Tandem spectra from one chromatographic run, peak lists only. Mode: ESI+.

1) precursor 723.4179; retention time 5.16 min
[411.248,100]
[721.434,28]
[412.249,22]
[413.259,12]
[411.139,7]
[720.373,7]
[721.235,6]
[297.036,6]
[199.134,6]
[133.086,5]
[369.144,5]
[351.139,5]
[396.151,5]
[411.183,5]
[704.381,5]
[346.215,5]
[412.030,5]
[674.346,5]
[169.103,5]
[233.095,5]
[370.143,5]
[583.345,5]
[584.348,5]
[515.180,4]
[480.714,4]
[175.096,4]
[375.146,4]
[643.494,4]
[703.287,4]
[721.490,4]

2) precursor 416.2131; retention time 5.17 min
[119.083,100]
[135.079,17]
[120.089,5]

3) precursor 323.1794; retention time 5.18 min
[323.182,100]
[263.156,18]
[123.116,13]
[216.191,9]
[242.183,8]
[159.105,8]
[205.158,8]
[133.097,8]
[240.186,8]
[211.066,7]
[244.155,7]
[121.064,7]
[261.164,7]
[145.100,6]
[161.133,6]
[225.162,6]
[247.174,6]
[186.030,6]
[181.163,5]
[321.146,5]
[265.143,5]

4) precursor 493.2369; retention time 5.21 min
[493.238,100]
[445.153,24]
[427.137,23]
[444.148,23]
[426.145,21]
[313.177,19]
[236.176,17]
[161.127,16]
[157.103,16]
[107.048,15]
[428.138,14]
[449.157,14]
[433.213,13]
[373.192,12]
[334.176,11]
[175.146,11]
[119.087,9]
[173.131,9]
[147.118,9]
[435.220,9]
[203.140,9]
[270.151,9]
[279.204,9]
[311.220,9]
[133.099,8]
[215.150,8]
[434.220,8]
[172.127,8]
[178.975,8]
[275.077,8]
[355.260,8]
[403.131,8]
[433.716,8]
[311.374,7]
[313.242,7]
[351.712,7]

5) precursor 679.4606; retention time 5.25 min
[679.460,100]
[131.083,6]
[560.280,5]
[247.168,4]
[357.146,4]
[379.223,4]
[485.297,3]
[199.146,3]
[561.275,3]
[351.131,3]
[536.333,3]
[559.265,3]
[319.183,3]
[231.149,3]
[657.556,3]
[676.510,3]
[519.714,3]
[121.098,3]
[353.189,3]
[157.069,3]
[467.031,3]
[507.295,2]
[149.130,2]
[351.154,2]
[335.286,2]
[279.139,2]
[569.307,2]
[133.098,2]
[178.125,2]
[571.250,2]
[617.738,2]
[164.893,2]
[175.140,2]
[387.094,2]
[601.237,2]
[313.705,2]

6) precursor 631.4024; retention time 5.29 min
[319.226,100]
[273.218,36]
[320.227,19]
[255.210,17]
[301.218,11]
[185.134,8]
[121.100,7]
[557.295,7]
[215.175,6]
[199.145,6]
[283.206,5]
[133.096,4]
[241.196,4]
[148.122,4]
[159.116,4]

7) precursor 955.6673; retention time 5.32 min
[319.226,100]
[273.220,31]
[637.443,21]
[320.230,21]
[301.214,20]
[255.210,12]
[638.449,8]
[274.224,6]
[302.220,5]
[620.436,4]

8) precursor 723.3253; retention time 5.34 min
[723.315,100]
[721.440,44]
[663.303,30]
[281.198,26]
[133.088,23]
[323.256,23]
[339.248,23]
[603.273,21]
[720.334,21]
[197.130,18]
[411.269,18]
[665.340,17]
[147.114,16]
[342.190,16]
[605.279,15]
[699.349,15]
[370.147,15]
[720.445,15]
[263.177,14]
[609.334,13]
[285.251,12]
[538.134,12]
[698.400,12]
[494.906,12]
[547.234,11]
[689.907,11]
[137.061,11]
[141.126,11]
[231.063,11]
[199.126,11]
[309.189,11]
[89.062,10]
[143.087,10]
[402.216,10]
[474.831,10]
[414.168,10]

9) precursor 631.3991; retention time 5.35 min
[319.224,100]
[133.082,17]
[301.213,15]
[320.229,14]
[271.172,13]
[273.229,12]
[169.099,12]
[171.115,8]
[147.116,8]
[197.151,7]
[236.060,7]
[235.161,7]
[331.186,7]
[257.182,7]
[451.234,7]
[255.209,6]
[557.291,6]
[84.867,6]
[201.162,6]
[205.154,6]
[299.318,6]
[629.288,6]
[119.084,5]
[519.713,5]
[592.346,5]
[235.771,5]
[465.320,5]
[613.397,5]
[629.320,5]
[191.143,5]
[200.152,5]
[472.938,5]
[203.140,5]
[283.207,5]
[161.130,5]
[362.226,5]

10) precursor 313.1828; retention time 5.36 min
[313.180,100]
[149.056,22]
[91.053,16]
[185.027,12]
[193.167,12]
[85.100,11]
[171.008,10]
[185.095,7]
[214.061,7]
[105.067,6]
[83.045,6]
[298.264,6]
[295.229,6]
[99.114,5]
[211.078,5]
[297.205,5]
[177.172,5]
[150.133,4]
[239.199,4]

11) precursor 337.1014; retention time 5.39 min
[135.035,100]
[145.033,87]
[285.041,87]
[119.051,84]
[141.066,84]
[195.075,82]
[239.071,71]
[276.130,63]
[277.171,63]
[277.129,61]
[335.209,61]
[150.964,53]
[134.101,50]
[147.048,47]

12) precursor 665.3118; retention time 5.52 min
[665.320,100]
[605.295,33]
[606.296,28]
[607.316,24]
[545.271,17]
[663.420,16]
[425.228,15]
[558.027,15]
[662.422,14]
[283.206,14]
[173.129,12]
[199.143,12]
[248.066,11]
[506.738,11]
[521.358,11]
[487.254,10]
[278.099,10]
[625.454,10]
[142.077,10]
[406.269,10]
[658.385,10]
[129.071,10]
[230.167,10]
[365.197,10]
[235.807,9]
[270.114,9]
[95.053,9]
[336.174,9]
[99.041,9]
[161.096,9]
[295.017,9]
[277.168,8]
[547.279,8]
[563.044,8]
[123.079,8]
[135.075,8]

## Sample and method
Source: Homo sapiens
Acquired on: maXis impact HD
Method: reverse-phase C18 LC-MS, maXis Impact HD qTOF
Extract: 90% ethanol-water
Material: stool (fecal swab)
Title: American Gut Phase 1 - Metabolomics
